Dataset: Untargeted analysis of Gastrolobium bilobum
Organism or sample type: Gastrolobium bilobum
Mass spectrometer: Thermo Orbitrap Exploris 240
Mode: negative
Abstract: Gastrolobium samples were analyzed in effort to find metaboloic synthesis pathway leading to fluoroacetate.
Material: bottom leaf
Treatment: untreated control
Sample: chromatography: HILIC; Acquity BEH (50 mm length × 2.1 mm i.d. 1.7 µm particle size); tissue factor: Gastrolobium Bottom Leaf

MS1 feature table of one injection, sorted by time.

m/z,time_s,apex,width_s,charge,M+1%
169.8340,14,1.0e5,2,-,-
197.8897,14,6.8e4,2,-,-
455.1897,14,6.2e4,1,-,-
153.8686,14,6.2e4,2,-,-
182.0095,14,5.3e4,1,-,-
256.1554,14,3.0e5,1,-,-
171.1027,14,2.2e5,1,1,11
297.1344,14,1.8e5,1,-,-
362.1723,14,1.3e5,1,1,40
306.1193,14,7.7e4,1,-,-
329.1608,14,6.9e4,1,-,-
221.0819,14,5.1e5,1,1,14
253.1446,14,2.4e5,1,-,-
183.0663,14,5.8e4,3,-,-
359.0987,14,1.1e5,1,-,-
231.9920,14,1.0e5,1,-,-
171.9822,14,8.7e4,1,-,-
315.1814,14,8.5e4,1,-,-
167.8367,14,8.4e4,3,-,-
277.1446,14,2.3e5,1,-,-
305.1718,14,2.3e5,1,-,-
347.0255,14,1.6e5,1,-,-
212.0565,14,1.4e5,1,-,-
207.9186,14,1.2e5,2,-,-
342.1013,14,1.2e5,1,-,-
278.1531,14,9.2e4,1,-,-
99.0089,14,8.3e4,1,-,-
536.9856,14,8.3e4,1,-,-
306.1347,14,7.8e4,1,-,-
251.1274,14,7.2e4,1,-,-
272.9342,14,6.5e4,1,-,-
213.0152,14,6.4e4,1,-,-
263.0407,14,6.4e4,1,-,-
85.0295,14,6.1e4,1,-,-
310.1635,14,5.9e4,1,-,-
613.3068,14,5.7e4,1,-,-
336.9195,14,4.9e5,1,-,-
338.9163,14,2.8e5,1,-,-
166.8969,14,2.7e5,1,-,-
167.0020,14,2.6e5,1,-,-
180.9731,14,4.8e4,2,-,-
323.1825,15,5.6e5,1,1,19
272.1868,15,2.3e5,1,-,-
296.1636,15,1.5e5,1,-,-
254.1763,15,1.2e5,1,-,-
159.1027,15,1.1e5,1,-,-
243.8993,15,4.8e4,2,-,-
118.9925,15,2.6e5,2,-,-
153.0192,15,9.3e4,1,-,-
196.0251,15,8.2e4,1,-,-
262.0681,15,4.7e4,1,-,-
227.0925,15,5.1e5,1,1,11
208.8501,15,4.9e5,1,-,-
224.8035,15,4.2e5,1,-,-
206.8524,15,4.0e5,1,-,-
171.0663,15,4.0e5,1,-,-
316.7391,15,3.8e5,1,-,-
226.8012,15,2.8e5,1,-,-
257.8192,15,2.7e5,3,-,-
255.8222,15,2.7e5,3,-,-
273.0434,15,2.1e5,1,-,-
291.1564,15,1.7e5,1,-,-
210.8473,15,1.4e5,1,-,-
258.0958,15,1.3e5,1,-,-
318.7374,15,1.3e5,1,-,-
345.1920,15,1.2e5,1,-,-
180.0375,15,1.1e5,1,-,-
286.0514,15,8.9e4,1,-,-
254.0465,15,5.6e4,1,-,-
197.8079,15,4.6e5,3,-,-
195.8109,15,3.7e5,3,-,-
291.1675,15,3.7e5,1,-,-
117.0418,15,3.5e5,1,-,-
329.2335,15,3.2e5,1,-,-
241.1058,15,3.1e5,1,-,-
127.1129,15,2.6e5,1,-,-
199.8050,15,2.5e5,2,-,-
349.2057,15,1.8e5,1,-,-
330.0412,15,1.8e5,1,-,-
257.0798,15,1.3e5,1,-,-
271.0010,15,1.3e5,1,-,-
314.0465,15,1.3e5,1,-,-
231.0347,15,1.2e5,1,-,-
259.8162,15,1.2e5,2,-,-
272.9990,15,1.2e5,1,-,-
410.1617,15,1.2e5,1,-,-
233.0125,15,9.8e4,1,-,-
369.2266,15,9.5e4,1,-,-
297.1699,15,9.0e4,1,-,-
290.0884,15,8.8e4,1,-,-
328.0620,15,8.5e4,1,-,-
297.9833,15,8.1e4,1,-,-
201.8021,15,7.4e4,1,-,-
326.0099,15,7.0e4,1,-,-
213.0405,15,5.8e4,1,-,-
222.8300,15,5.2e4,2,-,-
406.2084,15,3.0e5,1,-,-
168.9634,15,2.9e5,1,-,-
273.1707,15,2.4e5,1,-,-
457.2054,15,1.5e5,1,-,-
